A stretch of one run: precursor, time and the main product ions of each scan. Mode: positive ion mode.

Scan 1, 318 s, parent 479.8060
# MZ | Intensity
84.044 | 102
86.099 | 120
110.072 | 733
111.076 | 158
120.081 | 108
136.077 | 256
178.136 | 261
180.172 | 98
183.149 | 220
184.148 | 111
217.137 | 157
223.155 | 257
229.155 | 999
230.156 | 235
251.150 | 338
266.163 | 106
276.146 | 114
279.146 | 102
281.113 | 108
294.157 | 112
351.217 | 120
362.227 | 111
376.194 | 104
379.245 | 236
381.251 | 142
407.239 | 284
408.238 | 98
475.306 | 150

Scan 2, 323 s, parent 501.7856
# MZ | Intensity
86.098 | 85
110.071 | 177
120.082 | 145
127.088 | 154
136.076 | 356
137.079 | 132
155.081 | 384
156.084 | 135
183.149 | 189
185.163 | 521
186.167 | 85
211.143 | 153
213.158 | 300
214.161 | 105
217.133 | 417
223.155 | 96
229.154 | 999
230.158 | 153
233.129 | 169
245.128 | 352
251.149 | 92
261.121 | 70
270.146 | 75
286.174 | 219
302.147 | 105
383.227 | 202
399.202 | 125
408.191 | 86

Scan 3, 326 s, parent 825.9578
# MZ | Intensity
120.081 | 83
169.133 | 112
197.128 | 223
199.108 | 222
227.103 | 356
229.117 | 169
230.113 | 304
245.127 | 77
247.127 | 97
296.197 | 198
331.161 | 142
342.179 | 157
344.182 | 999
345.185 | 182
395.265 | 147
397.245 | 96
427.263 | 104
455.266 | 159
472.294 | 74
496.310 | 99
527.281 | 83
583.322 | 330
584.326 | 135
626.351 | 126
707.407 | 181
708.402 | 114
725.416 | 370
726.419 | 134

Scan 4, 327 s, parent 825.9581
# MZ | Intensity
120.081 | 164
169.134 | 204
197.128 | 265
199.107 | 243
217.133 | 168
227.102 | 675
229.118 | 212
229.152 | 110
230.114 | 419
244.127 | 267
245.128 | 163
296.195 | 310
298.176 | 140
326.172 | 136
331.159 | 210
342.179 | 305
344.181 | 999
345.183 | 261
395.263 | 190
397.244 | 160
455.264 | 122
496.313 | 167
583.321 | 485
584.325 | 185
626.347 | 194
707.408 | 225
725.415 | 367
726.422 | 125

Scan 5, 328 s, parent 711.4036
# MZ | Intensity
169.134 | 73
183.112 | 69
197.129 | 141
199.108 | 452
209.093 | 61
227.102 | 595
228.104 | 67
229.118 | 289
247.128 | 124
296.196 | 110
298.175 | 281
326.168 | 78
342.179 | 205
344.181 | 999
345.183 | 185
369.246 | 62
397.243 | 271
398.246 | 68
427.270 | 68
454.228 | 79
455.266 | 127
472.291 | 112
496.312 | 290
497.316 | 88
555.330 | 76
583.321 | 305
584.325 | 125
593.362 | 69

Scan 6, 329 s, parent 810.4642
# MZ | Intensity
98.063 | 22
120.079 | 22
126.055 | 48
155.116 | 25
166.085 | 23
169.133 | 35
195.111 | 50
197.129 | 47
200.139 | 77
211.144 | 24
215.139 | 23
228.133 | 54
229.151 | 33
263.138 | 450
264.141 | 99
265.143 | 23
296.197 | 38
308.195 | 47
360.191 | 999
361.194 | 241
362.198 | 38
409.242 | 44
459.259 | 42
537.302 | 51
610.352 | 33
620.336 | 35
638.349 | 96
639.354 | 28

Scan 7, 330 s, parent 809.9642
# MZ | Intensity
86.097 | 29
98.063 | 33
126.056 | 65
167.116 | 31
169.131 | 41
183.148 | 27
195.113 | 88
197.129 | 44
200.139 | 107
215.140 | 28
228.132 | 48
229.151 | 27
230.112 | 27
263.138 | 492
264.142 | 108
296.196 | 24
308.195 | 40
360.191 | 999
360.255 | 25
361.193 | 199
362.195 | 40
391.232 | 33
409.243 | 32
459.257 | 24
537.301 | 36
620.335 | 46
638.348 | 60
639.345 | 26

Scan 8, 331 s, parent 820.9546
# MZ | Intensity
98.062 | 88
155.080 | 60
183.114 | 93
183.149 | 119
195.114 | 75
197.130 | 70
200.139 | 292
211.142 | 87
217.131 | 60
228.134 | 141
229.153 | 217
244.125 | 101
245.115 | 115
263.138 | 572
264.140 | 103
308.192 | 54
325.191 | 73
326.212 | 64
337.222 | 101
360.192 | 999
361.192 | 288
365.223 | 100
459.260 | 56
527.800 | 83
707.388 | 361
707.893 | 300
708.390 | 122
817.926 | 62

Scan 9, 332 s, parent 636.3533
# MZ | Intensity
120.081 | 999
166.086 | 626
169.133 | 340
171.149 | 650
181.100 | 329
195.113 | 235
197.129 | 291
199.107 | 515
201.125 | 355
217.136 | 404
227.102 | 678
229.153 | 257
230.157 | 306
242.151 | 244
245.130 | 318
265.155 | 480
292.164 | 288
326.167 | 250
342.178 | 329
358.209 | 311
427.266 | 285
455.264 | 379
472.291 | 358
486.270 | 230
491.251 | 393
555.330 | 373
583.323 | 863
584.324 | 621

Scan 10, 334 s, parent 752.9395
# MZ | Intensity
129.054 | 132
140.141 | 93
169.136 | 105
183.148 | 158
195.117 | 117
197.128 | 101
229.156 | 200
230.110 | 162
263.138 | 884
264.144 | 94
283.201 | 201
296.199 | 185
298.181 | 95
311.194 | 286
312.199 | 152
319.209 | 91
360.192 | 999
361.194 | 371
365.209 | 110
424.279 | 256
424.732 | 94
425.244 | 92
459.259 | 237
523.350 | 128
537.301 | 144
549.265 | 98
639.369 | 102
751.436 | 171

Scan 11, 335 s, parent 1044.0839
# MZ | Intensity
148.060 | 40
209.092 | 58
228.135 | 35
245.113 | 999
246.116 | 82
308.197 | 44
342.181 | 81
355.160 | 97
356.146 | 49
373.168 | 59
409.243 | 32
455.264 | 104
456.263 | 40
472.293 | 54
555.324 | 33
583.324 | 271
584.324 | 82
585.332 | 34
638.348 | 58
639.353 | 39
682.392 | 36
827.427 | 340
828.429 | 167
829.432 | 51
865.476 | 51
933.539 | 37
1032.611 | 80
1033.606 | 51

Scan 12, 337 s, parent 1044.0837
# MZ | Intensity
148.061 | 45
195.114 | 30
200.139 | 31
228.132 | 40
242.149 | 29
245.113 | 999
246.116 | 124
342.179 | 48
355.161 | 73
373.170 | 64
409.246 | 35
455.264 | 76
472.292 | 56
473.291 | 38
486.268 | 37
537.300 | 32
555.323 | 49
583.322 | 266
584.326 | 97
638.349 | 72
641.361 | 29
827.430 | 357
828.431 | 173
829.437 | 30
926.494 | 52
933.531 | 58
1032.606 | 90
1033.607 | 54

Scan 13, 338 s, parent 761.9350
# MZ | Intensity
136.077 | 113
147.076 | 222
155.080 | 167
169.137 | 131
183.149 | 169
185.162 | 133
197.128 | 94
211.142 | 115
213.157 | 109
217.133 | 102
226.120 | 214
227.102 | 201
229.153 | 493
230.154 | 166
244.130 | 999
245.135 | 261
263.136 | 118
286.175 | 111
310.210 | 153
325.189 | 122
351.202 | 91
360.184 | 156
365.217 | 142
383.231 | 286
464.282 | 224
488.252 | 112
577.370 | 117
583.315 | 93

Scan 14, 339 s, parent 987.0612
# MZ | Intensity
181.097 | 52
183.148 | 63
211.146 | 50
213.116 | 48
215.140 | 66
245.113 | 999
246.117 | 83
337.217 | 49
342.179 | 113
356.151 | 90
357.147 | 46
374.183 | 47
427.267 | 46
455.264 | 99
457.275 | 48
472.287 | 63
524.313 | 48
573.362 | 65
583.323 | 273
584.329 | 49
638.339 | 87
751.428 | 72
752.435 | 46
827.429 | 231
828.434 | 70
829.445 | 50
984.484 | 79
985.475 | 119

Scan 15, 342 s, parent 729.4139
# MZ | Intensity
120.082 | 124
155.119 | 183
169.131 | 169
183.112 | 132
197.128 | 129
199.108 | 339
200.138 | 999
201.141 | 160
217.133 | 280
227.103 | 531
228.133 | 251
229.118 | 231
245.128 | 308
247.129 | 136
314.181 | 118
342.180 | 374
344.180 | 875
391.233 | 122
427.270 | 130
455.264 | 212
472.290 | 129
486.271 | 157
537.299 | 188
555.326 | 128
583.322 | 676
584.323 | 229
620.340 | 160
638.348 | 263

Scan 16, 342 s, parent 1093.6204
# MZ | Intensity
199.107 | 88
200.140 | 32
227.103 | 272
228.106 | 35
229.116 | 67
230.116 | 34
247.128 | 69
308.193 | 53
326.169 | 42
342.180 | 65
344.181 | 999
345.184 | 165
454.228 | 44
455.264 | 71
472.240 | 72
486.273 | 31
555.326 | 40
583.323 | 233
584.325 | 71
638.349 | 69
764.433 | 33
865.480 | 46
926.496 | 412
927.498 | 209
928.508 | 59
1025.563 | 33
1032.609 | 69
1033.617 | 38

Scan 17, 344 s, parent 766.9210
# MZ | Intensity
169.134 | 413
170.136 | 100
197.128 | 166
199.107 | 199
227.102 | 249
229.118 | 131
245.128 | 147
268.202 | 92
292.128 | 116
296.195 | 108
310.139 | 352
342.179 | 176
344.181 | 685
345.184 | 105
381.212 | 455
382.212 | 153
409.206 | 999
410.209 | 144
427.269 | 112
455.264 | 233
472.293 | 166
480.283 | 205
508.275 | 645
509.280 | 178
555.329 | 140
583.322 | 651
584.325 | 202
607.346 | 107

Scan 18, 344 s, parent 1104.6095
# MZ | Intensity
199.108 | 115
200.139 | 258
227.102 | 312
228.135 | 139
229.117 | 111
247.131 | 66
308.197 | 119
325.184 | 103
344.181 | 999
345.185 | 216
409.242 | 96
454.230 | 92
583.320 | 187
584.326 | 116
638.354 | 127
818.955 | 123
819.454 | 123
865.476 | 143
926.494 | 246
927.498 | 90
928.511 | 86
948.480 | 96
949.478 | 76
990.544 | 345
991.045 | 334
991.544 | 218
992.045 | 114
1104.604 | 130

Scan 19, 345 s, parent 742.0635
# MZ | Intensity
86.100 | 230
98.065 | 106
126.052 | 97
141.102 | 173
155.117 | 313
169.132 | 113
183.112 | 281
183.148 | 152
195.113 | 95
199.107 | 118
200.139 | 999
211.146 | 322
217.145 | 92
228.137 | 237
229.151 | 117
245.116 | 126
325.187 | 104
344.181 | 280
428.735 | 101
478.277 | 100
537.307 | 99
620.347 | 94
622.321 | 100
638.345 | 105
666.026 | 135
666.353 | 123
679.853 | 142
680.354 | 116

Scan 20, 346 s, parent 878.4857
# MZ | Intensity
101.071 | 127
169.134 | 152
197.130 | 132
198.131 | 130
199.109 | 131
201.123 | 129
226.117 | 175
227.103 | 337
228.133 | 135
229.115 | 206
245.113 | 173
247.125 | 120
296.194 | 157
326.168 | 109
340.159 | 385
342.177 | 147
344.180 | 999
345.184 | 119
347.176 | 117
453.244 | 317
455.261 | 154
527.279 | 180
528.289 | 160
583.321 | 261
584.315 | 126
635.352 | 108
638.339 | 149
653.360 | 233

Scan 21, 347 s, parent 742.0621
# MZ | Intensity
93.070 | 155
155.117 | 176
173.127 | 157
183.111 | 215
183.148 | 544
195.118 | 302
199.104 | 357
200.140 | 999
201.136 | 230
211.141 | 410
215.138 | 204
217.137 | 168
227.110 | 196
228.133 | 204
229.156 | 472
270.107 | 170
277.220 | 187
298.170 | 211
308.196 | 229
416.180 | 168
455.253 | 183
475.247 | 232
477.234 | 178
583.328 | 193
621.289 | 157
627.311 | 200
638.324 | 178
639.346 | 159

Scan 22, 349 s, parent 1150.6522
# MZ | Intensity
183.156 | 156
227.100 | 140
344.177 | 338
345.180 | 192
370.995 | 142
455.270 | 400
472.239 | 208
472.291 | 196
555.327 | 320
566.306 | 225
583.320 | 928
584.324 | 222
585.319 | 162
807.471 | 338
808.478 | 319
809.488 | 245
926.499 | 999
927.498 | 665
927.599 | 142
928.512 | 206
929.500 | 247
948.886 | 156
966.325 | 170
1082.177 | 150
1146.594 | 150
1147.622 | 160
1148.618 | 170
1150.648 | 431

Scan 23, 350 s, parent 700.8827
# MZ | Intensity
115.088 | 143
127.087 | 300
155.081 | 595
156.092 | 179
183.150 | 599
211.143 | 285
217.132 | 236
218.130 | 119
229.155 | 999
230.157 | 176
245.124 | 267
256.093 | 119
269.147 | 121
286.175 | 323
302.147 | 186
310.209 | 356
311.212 | 116
373.223 | 195
383.226 | 563
408.193 | 122
428.275 | 194
456.267 | 133
473.272 | 146
493.274 | 133
512.282 | 243
584.348 | 117
611.353 | 222
644.015 | 218

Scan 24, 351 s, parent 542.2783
# MZ | Intensity
115.088 | 160
120.067 | 183
120.080 | 556
121.082 | 201
127.087 | 146
136.076 | 823
139.087 | 147
155.082 | 615
167.082 | 333
183.149 | 626
184.156 | 197
188.114 | 155
197.088 | 166
213.087 | 999
217.130 | 446
229.155 | 247
240.172 | 282
245.129 | 463
270.100 | 170
284.160 | 293
302.146 | 163
310.140 | 169
312.156 | 310
330.187 | 160
337.223 | 451
365.218 | 265
447.227 | 247
475.215 | 247

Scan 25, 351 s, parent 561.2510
# MZ | Intensity
136.078 | 75
140.144 | 272
148.075 | 77
155.083 | 73
204.139 | 740
205.140 | 167
229.155 | 434
244.127 | 82
245.127 | 88
303.206 | 999
304.209 | 185
331.203 | 161
391.678 | 124
392.185 | 106
394.688 | 74
430.186 | 142
430.682 | 75
441.212 | 176
441.716 | 180
442.221 | 125
475.724 | 101
490.234 | 98
503.245 | 74
525.258 | 330
525.758 | 194
526.270 | 73
547.256 | 89
561.250 | 231

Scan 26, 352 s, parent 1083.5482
# MZ | Intensity
175.034 | 64
183.151 | 143
187.107 | 90
217.126 | 116
268.166 | 94
337.222 | 437
337.269 | 83
365.221 | 226
367.228 | 74
390.178 | 71
429.216 | 140
456.277 | 65
462.269 | 65
475.218 | 101
577.299 | 89
609.336 | 138
676.361 | 67
692.335 | 80
719.343 | 205
720.341 | 68
772.395 | 90
839.433 | 90
840.425 | 85
873.425 | 72
984.475 | 92
1055.550 | 151
1056.556 | 116
1083.547 | 999

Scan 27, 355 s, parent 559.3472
# MZ | Intensity
87.976 | 80
121.067 | 129
127.089 | 68
140.143 | 103
144.051 | 102
146.058 | 69
180.959 | 75
190.123 | 159
196.112 | 120
204.139 | 693
205.140 | 78
211.142 | 90
229.154 | 710
230.161 | 88
236.149 | 70
256.098 | 80
303.205 | 999
304.210 | 339
305.209 | 111
306.175 | 73
326.203 | 75
331.205 | 130
333.675 | 71
342.219 | 72
355.668 | 75
368.210 | 70
377.088 | 78
434.088 | 69

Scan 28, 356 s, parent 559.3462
# MZ | Intensity
46.946 | 66
80.948 | 78
121.066 | 102
140.144 | 178
141.144 | 107
148.022 | 65
171.145 | 88
173.020 | 72
204.138 | 999
205.139 | 98
215.106 | 66
220.118 | 65
229.152 | 461
230.156 | 70
277.147 | 69
278.173 | 65
294.944 | 70
300.146 | 96
303.206 | 716
304.209 | 242
319.180 | 72
331.199 | 144
394.690 | 169
420.204 | 78
429.094 | 70
430.200 | 85
465.705 | 68
476.225 | 108

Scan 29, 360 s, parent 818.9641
# MZ | Intensity
155.082 | 135
169.141 | 155
183.150 | 191
199.107 | 280
211.145 | 119
217.132 | 149
227.101 | 679
245.131 | 170
247.128 | 130
254.147 | 121
310.209 | 217
311.212 | 123
342.176 | 174
344.180 | 999
345.181 | 155
356.204 | 141
373.215 | 115
381.292 | 116
409.286 | 128
455.265 | 220
555.325 | 144
583.319 | 240
584.328 | 182
611.358 | 149
682.420 | 204
710.426 | 369
711.426 | 119
809.412 | 123

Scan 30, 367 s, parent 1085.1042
# MZ | Intensity
199.100 | 272
227.101 | 418
229.152 | 169
247.123 | 179
308.162 | 174
326.173 | 186
344.179 | 999
365.223 | 209
409.243 | 211
455.256 | 221
519.293 | 257
527.274 | 242
537.317 | 310
583.324 | 428
584.317 | 370
610.360 | 221
619.342 | 216
638.357 | 300
639.353 | 194
644.010 | 244
810.446 | 201
892.583 | 216
926.494 | 420
927.499 | 388
933.522 | 191
1025.569 | 206
1032.604 | 330
1033.598 | 191

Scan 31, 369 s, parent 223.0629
# MZ | Intensity
77.102 | 224
98.058 | 254
107.053 | 261
119.052 | 184
119.089 | 200
122.005 | 220
132.969 | 210
141.032 | 174
149.040 | 200
154.004 | 190
155.969 | 184
156.086 | 294
164.990 | 174
166.045 | 247
171.020 | 180
179.965 | 184
186.825 | 190
189.024 | 167
191.001 | 531
192.989 | 170
194.998 | 170
196.980 | 174
207.031 | 411
208.028 | 194
209.012 | 999
210.011 | 334
211.009 | 368
219.870 | 200

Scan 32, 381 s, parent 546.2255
# MZ | Intensity
105.041 | 89
144.082 | 73
157.994 | 70
158.905 | 74
169.061 | 68
171.044 | 523
171.077 | 72
172.002 | 88
172.046 | 165
173.065 | 89
181.088 | 76
199.075 | 999
199.114 | 76
200.078 | 100
250.939 | 83
255.163 | 81
256.093 | 105
282.060 | 79
283.107 | 197
284.107 | 110
300.064 | 82
372.877 | 86
414.167 | 68
415.125 | 83
433.102 | 73
450.010 | 73
468.937 | 73
518.033 | 78

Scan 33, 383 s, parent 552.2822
# MZ | Intensity
66.003 | 128
110.073 | 256
138.067 | 132
143.050 | 143
152.889 | 130
160.047 | 220
161.093 | 136
167.097 | 243
171.043 | 886
195.085 | 204
199.074 | 999
200.082 | 239
212.111 | 139
212.154 | 147
229.155 | 882
249.135 | 134
256.099 | 296
273.157 | 128
273.950 | 128
280.889 | 143
290.163 | 128
293.144 | 157
299.031 | 138
331.225 | 132
337.156 | 132
393.157 | 206
439.286 | 157
545.206 | 160

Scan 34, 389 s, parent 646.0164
# MZ | Intensity
109.105 | 122
143.051 | 107
158.960 | 100
165.009 | 93
171.046 | 180
171.966 | 109
199.074 | 700
199.109 | 122
200.076 | 161
206.134 | 104
229.152 | 216
256.098 | 302
257.106 | 124
306.836 | 97
307.153 | 100
310.935 | 102
347.061 | 107
358.012 | 105
398.889 | 110
404.011 | 109
411.800 | 99
518.200 | 116
547.832 | 100
577.011 | 110
603.029 | 119
631.413 | 107
644.012 | 999
644.089 | 129

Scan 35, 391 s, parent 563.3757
# MZ | Intensity
90.982 | 37
120.080 | 45
163.130 | 31
171.021 | 37
195.007 | 37
215.141 | 41
217.137 | 29
227.106 | 51
229.122 | 36
245.150 | 35
252.127 | 33
265.141 | 32
267.051 | 29
317.064 | 38
328.809 | 34
342.201 | 30
356.118 | 29
362.960 | 35
363.039 | 33
368.984 | 33
387.826 | 33
405.118 | 29
420.775 | 36
455.265 | 39
456.263 | 31
463.760 | 31
561.385 | 29
563.375 | 999

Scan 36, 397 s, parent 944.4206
# MZ | Intensity
155.081 | 107
160.043 | 59
199.075 | 721
200.078 | 153
217.133 | 194
229.155 | 999
230.158 | 148
256.097 | 450
257.098 | 57
274.155 | 197
300.070 | 48
302.150 | 168
313.117 | 89
314.121 | 45
376.220 | 95
410.170 | 100
411.172 | 46
415.132 | 81
416.129 | 49
473.273 | 237
474.277 | 112
512.284 | 46
529.243 | 150
530.294 | 349
531.297 | 94
557.238 | 155
558.241 | 73
785.387 | 67

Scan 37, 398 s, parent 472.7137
# MZ | Intensity
115.053 | 52
115.092 | 55
127.085 | 88
127.102 | 55
143.048 | 156
144.051 | 68
155.082 | 86
160.043 | 122
171.044 | 979
172.048 | 122
181.065 | 138
199.044 | 62
199.075 | 999
200.037 | 58
200.079 | 175
201.086 | 88
212.105 | 73
217.061 | 127
217.133 | 249
218.134 | 59
229.154 | 339
230.159 | 197
245.127 | 73
256.094 | 136
274.086 | 57
274.150 | 71
300.066 | 55
399.238 | 67

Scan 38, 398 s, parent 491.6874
# MZ | Intensity
115.058 | 180
120.097 | 144
133.970 | 139
143.047 | 190
154.162 | 146
155.097 | 166
159.874 | 156
160.045 | 454
164.918 | 159
169.138 | 156
171.045 | 999
181.062 | 156
183.072 | 149
199.074 | 579
251.118 | 159
256.093 | 327
286.064 | 144
291.129 | 170
333.160 | 163
343.187 | 139
347.164 | 154
355.136 | 175
356.129 | 492
364.131 | 139
384.088 | 197
395.201 | 142
397.092 | 161
489.301 | 250

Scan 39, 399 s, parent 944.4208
# MZ | Intensity
155.081 | 79
160.042 | 92
171.045 | 84
199.075 | 655
200.079 | 146
217.132 | 130
229.154 | 999
230.157 | 131
256.095 | 329
257.097 | 70
274.157 | 104
275.155 | 102
302.147 | 130
313.117 | 70
382.172 | 73
410.172 | 129
415.130 | 59
473.272 | 229
474.276 | 124
529.240 | 201
530.239 | 65
530.296 | 249
531.299 | 104
557.239 | 75
558.237 | 90
768.390 | 58
785.381 | 68
944.409 | 65

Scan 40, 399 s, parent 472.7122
# MZ | Intensity
74.917 | 113
110.085 | 131
114.033 | 117
115.051 | 106
116.073 | 102
126.125 | 101
134.092 | 98
137.069 | 153
143.061 | 109
157.064 | 117
160.041 | 164
171.044 | 753
172.050 | 164
181.068 | 106
199.076 | 999
200.078 | 135
206.249 | 117
212.103 | 165
217.133 | 129
222.199 | 109
229.155 | 399
230.168 | 99
236.091 | 107
245.128 | 109
274.080 | 235
332.191 | 96
351.187 | 96
430.296 | 109

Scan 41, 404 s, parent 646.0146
# MZ | Intensity
115.086 | 106
126.054 | 95
133.088 | 86
140.068 | 108
146.062 | 124
168.859 | 113
176.061 | 91
199.072 | 116
199.103 | 86
204.068 | 105
244.115 | 110
247.090 | 96
263.141 | 90
271.166 | 88
315.190 | 118
318.818 | 86
369.082 | 88
394.865 | 91
411.029 | 98
416.996 | 111
477.247 | 108
486.266 | 98
490.272 | 90
515.006 | 113
522.772 | 90
574.355 | 91
641.115 | 110
644.009 | 999

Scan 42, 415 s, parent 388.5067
# MZ | Intensity
83.051 | 51
88.104 | 47
98.988 | 40
143.072 | 39
147.115 | 98
161.143 | 39
174.795 | 46
175.017 | 999
176.020 | 56
181.027 | 69
182.031 | 49
188.207 | 48
227.047 | 80
227.820 | 37
231.077 | 103
249.090 | 65
256.999 | 54
275.030 | 38
275.069 | 146
276.066 | 59
277.932 | 41
279.076 | 37
318.889 | 43
331.130 | 482
332.130 | 54
345.141 | 39
370.880 | 38
371.880 | 60

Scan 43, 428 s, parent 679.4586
# MZ | Intensity
133.984 | 38
158.910 | 31
220.940 | 32
263.138 | 32
317.928 | 35
323.160 | 31
335.869 | 42
339.020 | 31
361.900 | 33
368.777 | 42
372.651 | 31
396.970 | 34
420.099 | 33
421.200 | 36
442.828 | 44
449.757 | 41
466.976 | 34
483.142 | 32
522.940 | 31
524.692 | 51
542.967 | 33
544.218 | 33
565.792 | 40
566.762 | 46
590.788 | 33
622.054 | 43
645.457 | 39
679.458 | 999

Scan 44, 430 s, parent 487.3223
# MZ | Intensity
110.071 | 66
135.116 | 52
136.063 | 60
140.966 | 91
148.136 | 60
176.941 | 55
177.068 | 75
186.925 | 66
187.050 | 77
197.851 | 53
262.104 | 67
274.888 | 60
284.895 | 53
288.196 | 60
300.156 | 52
304.897 | 68
320.831 | 63
323.754 | 53
337.046 | 61
342.870 | 79
346.794 | 61
349.030 | 59
419.854 | 57
428.896 | 71
430.776 | 53
467.019 | 55
469.148 | 53
487.322 | 999

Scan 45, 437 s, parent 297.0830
# MZ | Intensity
95.088 | 200
107.088 | 314
112.105 | 188
131.081 | 150
168.859 | 150
175.113 | 177
194.998 | 150
199.081 | 172
202.059 | 180
205.020 | 152
220.882 | 155
225.045 | 467
226.041 | 177
229.023 | 165
240.069 | 155
242.961 | 162
248.992 | 152
254.285 | 162
265.019 | 431
266.999 | 999
267.048 | 180
268.997 | 221
271.900 | 193
281.051 | 259
282.051 | 155
282.277 | 243
283.030 | 692
284.032 | 449

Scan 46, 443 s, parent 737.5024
# MZ | Intensity
115.964 | 33
118.097 | 35
133.965 | 31
176.061 | 33
313.073 | 36
329.964 | 31
350.886 | 34
386.727 | 35
408.249 | 31
419.708 | 33
475.213 | 31
478.403 | 42
479.056 | 30
484.484 | 30
547.553 | 37
551.512 | 35
576.329 | 38
589.006 | 37
589.667 | 39
593.046 | 31
620.283 | 30
622.018 | 31
651.120 | 33
681.065 | 31
692.176 | 34
701.359 | 33
721.299 | 31
737.501 | 999

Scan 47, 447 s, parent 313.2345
# MZ | Intensity
100.079 | 39
105.034 | 68
109.101 | 63
114.962 | 30
116.022 | 30
117.069 | 30
127.114 | 37
129.105 | 41
147.954 | 34
149.061 | 70
169.100 | 41
176.069 | 43
179.137 | 35
194.835 | 30
212.082 | 30
213.875 | 43
215.130 | 35
216.850 | 39
218.105 | 50
229.105 | 49
230.136 | 36
233.049 | 31
238.108 | 39
253.069 | 39
267.321 | 46
271.163 | 40
276.016 | 30
313.234 | 999

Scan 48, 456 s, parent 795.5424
# MZ | Intensity
126.062 | 90
140.068 | 107
177.113 | 172
184.890 | 87
202.919 | 108
224.874 | 90
253.012 | 69
287.087 | 75
314.823 | 69
324.161 | 69
339.232 | 86
371.161 | 124
387.000 | 86
407.246 | 102
463.554 | 72
466.972 | 92
487.056 | 86
575.828 | 93
581.240 | 83
607.600 | 110
644.871 | 89
691.036 | 95
693.908 | 81
738.846 | 71
775.023 | 72
785.272 | 90
792.912 | 90
795.540 | 999

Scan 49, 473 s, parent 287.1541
# MZ | Intensity
82.947 | 55
93.057 | 66
116.073 | 56
121.073 | 44
127.825 | 45
128.070 | 43
146.933 | 43
166.066 | 57
166.096 | 43
168.077 | 54
169.079 | 48
170.039 | 52
178.064 | 40
179.076 | 44
180.081 | 999
181.085 | 156
182.086 | 49
189.166 | 62
198.117 | 124
199.131 | 61
206.246 | 46
223.963 | 43
230.070 | 41
258.144 | 42
271.128 | 50
272.127 | 48
285.136 | 62
285.352 | 42

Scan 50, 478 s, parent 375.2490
# MZ | Intensity
149.139 | 96
164.142 | 114
166.086 | 125
166.832 | 198
174.013 | 120
177.828 | 198
178.016 | 161
180.964 | 120
190.067 | 140
204.073 | 96
210.121 | 101
221.021 | 232
222.006 | 130
231.099 | 154
249.113 | 138
255.151 | 135
259.065 | 101
261.210 | 120
266.100 | 151
284.083 | 164
286.007 | 112
289.013 | 122
295.200 | 107
315.187 | 109
319.180 | 133
339.122 | 91
373.200 | 127
375.249 | 999

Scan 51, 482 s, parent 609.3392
# MZ | Intensity
80.946 | 14
115.075 | 16
117.011 | 17
133.090 | 16
148.087 | 15
177.128 | 16
178.043 | 14
207.103 | 16
221.131 | 17
222.816 | 14
223.891 | 16
230.933 | 20
235.133 | 14
337.097 | 15
345.090 | 15
373.202 | 14
374.849 | 15
421.959 | 18
442.799 | 14
450.175 | 19
477.148 | 15
560.763 | 16
562.360 | 14
604.615 | 16
606.048 | 14
606.425 | 32
607.487 | 22
609.339 | 999

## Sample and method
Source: Staphylococcus aureus
MS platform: maxis
Study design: Untargeted metabolomics of two growth media, cation-adjusted Mueller-Hinton broth and RPMI, each with or without Staphylococcus aureus. The design compares culture against medium-only controls in each medium.
Preparation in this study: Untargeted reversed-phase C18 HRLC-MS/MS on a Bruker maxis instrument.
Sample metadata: medium: CA-MHB
Title: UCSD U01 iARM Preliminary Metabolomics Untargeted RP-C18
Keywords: UCSD U01
Repository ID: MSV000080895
